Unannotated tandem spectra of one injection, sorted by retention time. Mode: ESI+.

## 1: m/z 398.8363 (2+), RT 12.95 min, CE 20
# Peak m/z,I [%]
45.033,100
318.101,85
446.313,35
311.288,32
167.059,31
184.073,31
41.038,30
86.094,30
146.980,30
184.102,30
363.300,27
273.157,26
336.114,24
133.027,22
479.306,22
451.786,21
250.251,20
262.251,19
429.292,19
97.063,15
238.904,13
532.427,13

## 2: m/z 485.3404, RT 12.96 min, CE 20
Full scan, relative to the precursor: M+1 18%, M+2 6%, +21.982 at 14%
# Peak m/z,I [%]
85.100,100
147.080,97
184.070,96
45.036,88
133.084,88
62.990,66
359.204,64
177.109,61
396.928,61
165.094,55
426.312,55
256.900,51
291.225,48
407.123,48
247.203,46
272.154,42
299.144,42
292.233,40
121.062,39
166.059,34
469.301,30
154.910,13

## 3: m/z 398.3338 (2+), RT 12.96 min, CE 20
# Peak m/z,I [%]
45.033,100
57.070,73
184.073,60
71.083,51
262.255,47
318.104,47
319.189,39
160.096,37
264.267,37
43.054,33
165.090,30
43.017,27
89.059,27
161.060,26
186.072,25
223.145,25
175.071,21
253.138,19
337.205,18
124.998,17
327.128,16
45.615,15

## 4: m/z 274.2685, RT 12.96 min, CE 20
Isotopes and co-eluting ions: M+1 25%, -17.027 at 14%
# Peak m/z,I [%]
274.271,100
228.225,54
41.041,51
196.941,47
70.955,37
256.255,35
156.887,34
67.052,33
72.941,33
129.071,32
147.114,16
61.041,8
84.090,8
129.101,8
139.845,8
168.935,8
206.172,8
206.929,8
248.037,8
248.149,8
248.243,8
255.165,8

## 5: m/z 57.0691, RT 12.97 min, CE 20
# Peak m/z,I [%]
47.417,100

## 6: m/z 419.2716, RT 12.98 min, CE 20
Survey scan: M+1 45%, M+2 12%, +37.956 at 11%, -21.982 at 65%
# Peak m/z,I [%]
419.271,100
69.069,50
61.038,33
315.182,26
312.293,25
301.286,24
400.217,16
80.057,15
79.047,5
100.946,5
153.985,5
270.260,5
279.941,5
314.906,5
400.994,5
408.151,5

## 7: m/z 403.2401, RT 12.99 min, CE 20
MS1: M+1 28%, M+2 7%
# Peak m/z,I [%]
403.242,100
85.994,64
162.944,59
219.171,49
323.134,49
255.115,13
144.044,12
57.895,11
63.027,11
64.045,11
100.048,11
216.240,11
342.242,11
362.731,11
381.135,11

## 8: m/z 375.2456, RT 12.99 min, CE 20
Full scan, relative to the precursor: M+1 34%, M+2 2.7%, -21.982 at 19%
# Peak m/z,I [%]
375.244,100
296.120,30
139.862,12
69.069,7
184.890,7
284.259,7
249.105,5
137.069,2
154.860,2
174.226,2
188.977,2
219.036,2
243.217,2
272.850,2
307.253,2

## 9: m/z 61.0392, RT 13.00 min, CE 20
# Peak m/z,I [%]
58.389,100
42.121,90
42.954,90
44.449,90
55.156,90

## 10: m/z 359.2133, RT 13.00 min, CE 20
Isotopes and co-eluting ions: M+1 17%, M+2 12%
# Peak m/z,I [%]
278.169,100
57.069,70
279.172,61
294.238,61
173.058,57
164.917,54
131.048,51
185.074,36
91.060,30
163.062,16
62.007,14
41.009,13
57.039,13
62.941,13
96.003,13
111.091,13
118.031,13
123.880,13
135.172,13
168.005,13
179.001,13
204.207,13

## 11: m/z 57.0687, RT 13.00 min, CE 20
# Peak m/z,I [%]
49.553,100

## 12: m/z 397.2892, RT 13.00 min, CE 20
# Peak m/z,I [%]
264.262,100
318.103,88
45.033,84
57.069,79
184.070,57
71.085,52
124.999,50
319.104,46
98.060,44
55.054,38
41.039,37
43.053,36
61.039,34
199.042,32
351.182,32
212.196,29
121.026,26
166.059,24
150.793,21
227.874,20
315.755,19
89.085,18

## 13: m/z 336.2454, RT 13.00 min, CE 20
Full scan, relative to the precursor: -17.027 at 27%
# Peak m/z,I [%]
336.245,100
69.066,68
259.129,25
331.126,15
42.041,9
105.083,8
172.864,8
180.854,8
227.289,8
291.911,8

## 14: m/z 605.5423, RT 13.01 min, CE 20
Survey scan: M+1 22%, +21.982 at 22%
# Peak m/z,I [%]
605.537,100
494.168,57
490.039,52
262.867,49
264.291,39
560.339,32
603.606,26
64.988,10
102.873,10
137.141,10
239.131,10
257.107,10
301.710,10
319.199,10
342.149,10
347.200,10
358.061,10
493.780,10
493.801,10
556.353,10
565.443,10

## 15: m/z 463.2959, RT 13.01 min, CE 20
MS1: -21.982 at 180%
# Peak m/z,I [%]
463.295,100
419.333,58
141.020,57
112.997,42
171.968,36
326.105,29
418.222,29
327.215,23
300.044,11
102.850,10
257.838,10
258.793,10
259.798,10
285.236,10
303.140,10
325.699,10
372.252,10
429.931,10

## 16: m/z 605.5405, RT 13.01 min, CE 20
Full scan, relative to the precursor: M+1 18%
# Peak m/z,I [%]
605.543,100
339.286,90
425.309,54
400.056,52
518.481,52
530.781,52
53.038,48
522.224,48
543.139,42
332.216,36
398.059,32
158.971,30
158.957,25
426.310,16
232.211,13
294.791,13
329.865,13
344.853,13
345.831,13
508.898,13
531.372,13
551.825,13

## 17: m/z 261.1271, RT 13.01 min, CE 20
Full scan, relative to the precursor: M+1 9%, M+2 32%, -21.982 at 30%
# Peak m/z,I [%]
261.128,100
127.051,84
108.957,59
181.091,13
79.892,12
102.106,12
206.906,12

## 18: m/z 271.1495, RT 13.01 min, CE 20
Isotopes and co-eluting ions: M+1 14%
# Peak m/z,I [%]
209.936,100
105.033,95
159.084,83
271.149,83
246.941,37
56.056,22
71.885,22
119.088,22
163.879,22
223.086,22
252.021,22

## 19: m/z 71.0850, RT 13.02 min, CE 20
# Peak m/z,I [%]
59.312,100
61.774,100
67.381,100

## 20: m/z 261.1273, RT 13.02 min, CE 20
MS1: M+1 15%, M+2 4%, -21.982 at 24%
# Peak m/z,I [%]
261.127,100
215.126,27
55.932,16
182.931,15
73.935,7
130.904,7
159.081,7
197.083,7
243.761,7

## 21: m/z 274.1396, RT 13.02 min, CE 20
# Peak m/z,I [%]
274.140,100
190.055,73
174.987,67
206.922,57
256.263,57
175.817,50
157.563,45
216.957,42
59.180,15
60.284,15
74.455,15
97.288,15
99.747,15
108.086,15
139.845,15
152.875,15
176.200,15
195.405,15
203.901,15
246.359,15

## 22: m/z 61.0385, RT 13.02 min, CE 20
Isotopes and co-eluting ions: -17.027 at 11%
# Peak m/z,I [%]
43.935,100
47.121,100
57.229,100

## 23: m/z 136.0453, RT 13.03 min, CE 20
# Peak m/z,I [%]
41.722,100
58.376,100
78.334,100
85.987,100
99.233,100
101.505,100
110.127,100
133.261,100

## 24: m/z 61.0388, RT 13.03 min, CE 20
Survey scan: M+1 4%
# Peak m/z,I [%]
44.854,100

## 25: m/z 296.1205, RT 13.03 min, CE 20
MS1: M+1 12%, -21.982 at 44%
# Peak m/z,I [%]
69.069,100
158.960,98
197.953,96
54.062,20
160.974,20
170.820,20
191.905,20
221.951,20
248.857,20

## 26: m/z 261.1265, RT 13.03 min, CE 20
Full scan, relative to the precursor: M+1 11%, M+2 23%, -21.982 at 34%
# Peak m/z,I [%]
261.128,100
205.032,27
85.898,10
121.114,10
142.158,10
161.961,10
190.905,10
216.978,10
241.782,10

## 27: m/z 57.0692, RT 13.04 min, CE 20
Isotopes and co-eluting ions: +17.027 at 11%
# Peak m/z,I [%]
42.569,100
44.226,100
50.446,100

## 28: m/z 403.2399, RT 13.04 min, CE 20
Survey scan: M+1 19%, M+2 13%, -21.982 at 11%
# Peak m/z,I [%]
403.237,100
325.208,38
387.191,38
166.961,37
237.990,37
322.132,17
264.267,10
128.944,6
163.830,6
197.944,6
207.784,6
215.956,6
276.852,6
349.991,6
391.017,6

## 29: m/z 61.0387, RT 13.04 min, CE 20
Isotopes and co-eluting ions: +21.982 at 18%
# Peak m/z,I [%]
41.981,100
42.758,100
54.263,100

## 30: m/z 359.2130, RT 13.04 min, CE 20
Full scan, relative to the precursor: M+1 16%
# Peak m/z,I [%]
264.267,100
86.096,39
249.102,34
138.026,21
275.074,21
278.177,21
133.961,8
201.199,8
233.122,8

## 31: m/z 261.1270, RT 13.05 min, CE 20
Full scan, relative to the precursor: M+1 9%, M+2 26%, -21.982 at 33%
# Peak m/z,I [%]
261.129,100
175.109,42
79.037,9
119.899,9
185.947,9
193.848,9

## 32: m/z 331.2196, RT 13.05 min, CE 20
# Peak m/z,I [%]
240.267,100
272.277,57
286.086,49
318.066,47
215.141,29
331.218,15
61.070,12
90.099,12
97.897,12
99.045,12
106.060,12
169.180,12
194.970,12
201.057,12
202.825,12

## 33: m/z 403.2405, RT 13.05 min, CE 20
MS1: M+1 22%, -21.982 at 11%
# Peak m/z,I [%]
403.242,100
175.125,56
384.770,38
184.073,32
312.826,10
125.865,9
198.192,9
210.777,9
321.898,9
348.173,9
393.339,9
399.324,9

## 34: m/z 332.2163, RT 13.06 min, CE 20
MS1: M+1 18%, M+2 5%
# Peak m/z,I [%]
43.054,100
133.062,55
313.269,47
205.017,44
66.941,10
114.977,10
207.092,10
212.890,10
216.904,10
234.737,10
325.830,10

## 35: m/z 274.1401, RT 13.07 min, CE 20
# Peak m/z,I [%]
189.052,100
115.052,93
274.139,62
57.069,56
129.069,48
255.205,44
67.989,38
41.043,36
42.033,33
106.960,31
70.956,30
190.057,30
71.082,29
111.662,24
147.855,17
54.995,9
55.505,9
59.911,9
94.836,9
120.409,9
130.491,9
149.647,9

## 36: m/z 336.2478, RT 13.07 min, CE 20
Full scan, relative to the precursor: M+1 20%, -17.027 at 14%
# Peak m/z,I [%]
180.097,100
336.245,69
75.026,65
135.079,59
45.033,58
253.188,47
243.965,33
321.234,31
104.885,12
216.756,12
225.053,12
255.848,12
279.056,12
301.107,12
321.177,12
328.738,12

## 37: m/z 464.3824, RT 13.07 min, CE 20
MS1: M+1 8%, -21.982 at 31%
# Peak m/z,I [%]
224.125,100
211.021,96
122.970,78
398.056,73
175.108,63
136.929,53
303.150,53
74.931,18
150.942,18
171.161,18
195.040,18
196.800,18
217.034,18
271.258,18
280.236,18
341.312,18
360.316,18
378.757,18

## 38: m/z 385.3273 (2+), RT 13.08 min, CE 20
# Peak m/z,I [%]
124.998,100
213.056,53
45.033,52
184.071,50
41.039,37
247.090,34
139.072,31
164.047,29
168.085,29
81.067,26
130.046,25
262.253,23
164.273,19
55.044,16
55.163,16
55.208,16
264.264,14
57.067,10
55.540,8
41.722,7
42.602,7
74.901,7

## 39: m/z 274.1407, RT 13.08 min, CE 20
# Peak m/z,I [%]
147.040,100
189.054,90
122.095,79
152.104,79
137.079,71
55.934,68
256.259,66
91.051,65
162.065,62
41.037,57
191.059,54
115.050,51
70.066,50
245.135,38
148.988,34
46.798,13
52.754,13
71.535,13
74.106,13
81.223,13
86.727,13
93.522,13

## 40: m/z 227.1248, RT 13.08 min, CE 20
# Peak m/z,I [%]
45.032,100
70.060,85
137.827,15
183.048,15
223.864,15

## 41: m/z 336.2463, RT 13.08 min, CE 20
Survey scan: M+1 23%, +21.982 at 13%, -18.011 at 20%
# Peak m/z,I [%]
69.068,100
156.888,76
157.860,42
100.039,14
229.034,14
322.778,14
324.662,14
330.688,14

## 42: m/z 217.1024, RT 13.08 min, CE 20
# Peak m/z,I [%]
53.037,100
67.058,83
79.053,83
78.047,81
140.961,57
217.100,53
49.032,17
60.950,17
106.021,17
185.108,17

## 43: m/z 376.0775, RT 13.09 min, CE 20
# Peak m/z,I [%]
296.122,100
297.124,24
314.118,9
44.013,7
335.977,7
211.032,6
87.042,6
193.418,3
296.243,2
170.684,2
41.259,1
42.859,1
51.355,1
70.358,1
71.661,1
373.624,1

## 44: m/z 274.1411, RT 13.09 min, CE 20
# Peak m/z,I [%]
41.038,100
115.053,73
147.041,53
43.053,49
189.059,44
192.073,44
161.058,30
160.994,28
219.641,22
70.093,17
257.262,10
255.249,9
43.110,8
46.350,8
58.605,8
65.638,8
83.491,8
105.762,8
213.271,8
221.203,8

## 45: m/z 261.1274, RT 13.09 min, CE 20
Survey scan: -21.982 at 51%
# Peak m/z,I [%]
261.128,100
43.017,79
115.052,42
172.946,9
231.134,9
238.742,9

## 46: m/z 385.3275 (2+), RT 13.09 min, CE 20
# Peak m/z,I [%]
57.070,100
184.071,57
55.053,53
584.554,52
130.121,49
85.100,47
41.038,44
95.084,44
181.027,41
56.048,39
83.084,38
122.069,37
250.252,36
44.539,29
43.054,17
86.094,14
45.110,9
54.986,9
55.269,9
78.234,9
96.163,9
96.277,9

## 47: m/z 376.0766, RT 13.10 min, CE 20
# Peak m/z,I [%]
296.120,100
136.047,14
314.121,10
120.682,9
282.084,8
297.130,8
236.233,7
286.983,7
296.150,6
264.727,5
170.921,4
43.053,4
297.473,3
44.990,2
53.646,2
57.239,2
194.041,2
203.179,2
269.867,2
344.736,2
349.045,2
361.155,2

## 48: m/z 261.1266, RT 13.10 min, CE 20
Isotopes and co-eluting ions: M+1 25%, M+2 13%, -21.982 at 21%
# Peak m/z,I [%]
72.937,100
261.124,80
62.980,57
49.032,20
157.863,20
190.896,20
222.101,20
230.783,20
235.181,20
253.015,20

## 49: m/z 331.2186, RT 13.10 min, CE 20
# Peak m/z,I [%]
132.092,100
114.940,32
218.072,32
286.964,32

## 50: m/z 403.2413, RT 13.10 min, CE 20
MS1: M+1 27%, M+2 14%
# Peak m/z,I [%]
403.240,100
190.996,41
215.991,33
184.071,31
264.260,23
67.053,23
344.999,22
344.342,20
78.059,6
102.921,6
118.157,6
129.162,6
200.042,6
226.938,6
278.780,6
318.955,6
356.792,6
360.149,6
388.237,6

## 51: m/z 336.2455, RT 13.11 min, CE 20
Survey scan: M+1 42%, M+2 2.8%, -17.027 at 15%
# Peak m/z,I [%]
336.248,100
180.097,66
57.070,40
135.025,35
181.050,30
205.991,30
168.998,26
268.951,24
227.143,22
154.953,22
137.978,9
43.981,8
46.931,8
117.980,8
121.835,8
152.029,8
186.136,8
216.145,8
232.295,8
247.921,8
281.173,8
324.268,8

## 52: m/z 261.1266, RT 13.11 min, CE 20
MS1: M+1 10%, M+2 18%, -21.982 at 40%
# Peak m/z,I [%]
261.127,100
159.145,11
177.059,11
231.952,11

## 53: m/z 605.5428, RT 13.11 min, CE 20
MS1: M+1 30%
# Peak m/z,I [%]
605.548,100
555.743,75
343.323,73
275.092,69
425.086,67
222.020,63
210.088,55
497.966,51
528.213,39
76.913,18
230.821,18
327.898,18
348.194,18
387.148,18
409.664,18
424.211,18
427.179,18
435.824,18
443.867,18
491.366,18
503.347,18

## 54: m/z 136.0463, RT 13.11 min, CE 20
# Peak m/z,I [%]
51.023,100
46.070,24
55.186,24
55.209,24
80.339,24
86.260,24
101.399,24

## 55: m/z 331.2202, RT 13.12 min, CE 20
# Peak m/z,I [%]
331.220,100
133.100,74
60.044,68
227.944,59
226.962,52
96.938,14
228.157,14
246.288,14
262.915,14
306.014,14

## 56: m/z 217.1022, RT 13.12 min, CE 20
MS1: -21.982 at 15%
# Peak m/z,I [%]
183.561,100
157.098,49
145.450,24
42.526,20
49.421,20
61.215,20
66.694,20
68.670,20
70.992,20
73.159,20
76.270,20
80.359,20
82.868,20
98.305,20
103.243,20
111.356,20
122.182,20
126.727,20
172.418,20

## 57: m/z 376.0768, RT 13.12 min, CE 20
# Peak m/z,I [%]
296.122,100
297.127,15
41.037,10
119.083,9
117.069,7
341.101,6
211.032,5
249.106,5
298.133,4
48.962,2
59.010,2
68.976,2
74.060,2
80.173,2
80.449,2
81.689,2
120.120,2
169.667,2
178.211,2

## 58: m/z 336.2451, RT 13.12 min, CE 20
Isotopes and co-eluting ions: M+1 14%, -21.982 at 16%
# Peak m/z,I [%]
336.245,100
55.054,39
176.067,36
157.889,27
333.244,23
194.116,15
216.918,7
55.980,6
118.991,6
150.818,6
160.859,6
209.128,6
229.736,6
300.148,6
334.080,6

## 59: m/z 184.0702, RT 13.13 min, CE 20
# Peak m/z,I [%]
51.944,100
45.032,96
63.039,17
64.091,17
104.939,17
180.958,17

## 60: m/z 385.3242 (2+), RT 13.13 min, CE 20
# Peak m/z,I [%]
264.263,100
335.164,48
236.233,48
205.192,45
79.054,41
44.049,40
277.904,40
120.088,38
273.179,32
171.046,29
82.062,23
324.322,22
341.356,16
271.667,8
532.695,8
45.011,8
52.949,8
63.530,8
65.264,8
66.315,8
109.624,8
133.714,8

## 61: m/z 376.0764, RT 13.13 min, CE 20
# Peak m/z,I [%]
296.122,100
160.050,11
69.069,7
136.047,7
133.097,6
285.223,6
237.871,5
277.041,5
181.057,5
298.127,3
247.890,3
53.930,1
61.570,1
62.889,1
64.656,1
72.087,1
76.314,1
79.395,1
82.549,1
102.516,1
124.307,1
136.814,1

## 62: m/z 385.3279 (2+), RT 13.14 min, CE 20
# Peak m/z,I [%]
162.020,100
184.087,70
55.055,66
42.033,46
84.041,44
184.069,40
264.263,40
120.991,38
237.236,34
309.168,33
180.030,31
105.068,31
124.998,25
264.279,25
265.032,24
173.093,19
324.754,12
42.777,8
45.948,8
59.457,8
60.630,8
80.159,8

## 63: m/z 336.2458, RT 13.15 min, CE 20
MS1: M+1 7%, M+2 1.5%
# Peak m/z,I [%]
336.245,100
56.964,48
43.017,45
124.987,45
178.936,45
252.942,30
54.972,15
267.785,10
59.972,9
123.049,9
163.163,9
168.217,9
213.127,9
319.719,9

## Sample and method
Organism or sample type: Homo sapiens
Instrument: Bruker TIMS tof MS
Preparation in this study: Urine centrifuged, passed through 10 kDa FASP membrane (filtrate and residue collected) or left untreated, water-diluted; reversed-phase C18 LC, Bruker timsTOF/QTOF, positive mode, auto-MS/MS.
Extract: untreated raw urine
Material: urine
Run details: sample source: Urine; chromatography: Reversed phase; Bruker Intensity Solo 1.8 C18-2 (2.1 × 100 mm 1.8 μm 90 Å)
Title: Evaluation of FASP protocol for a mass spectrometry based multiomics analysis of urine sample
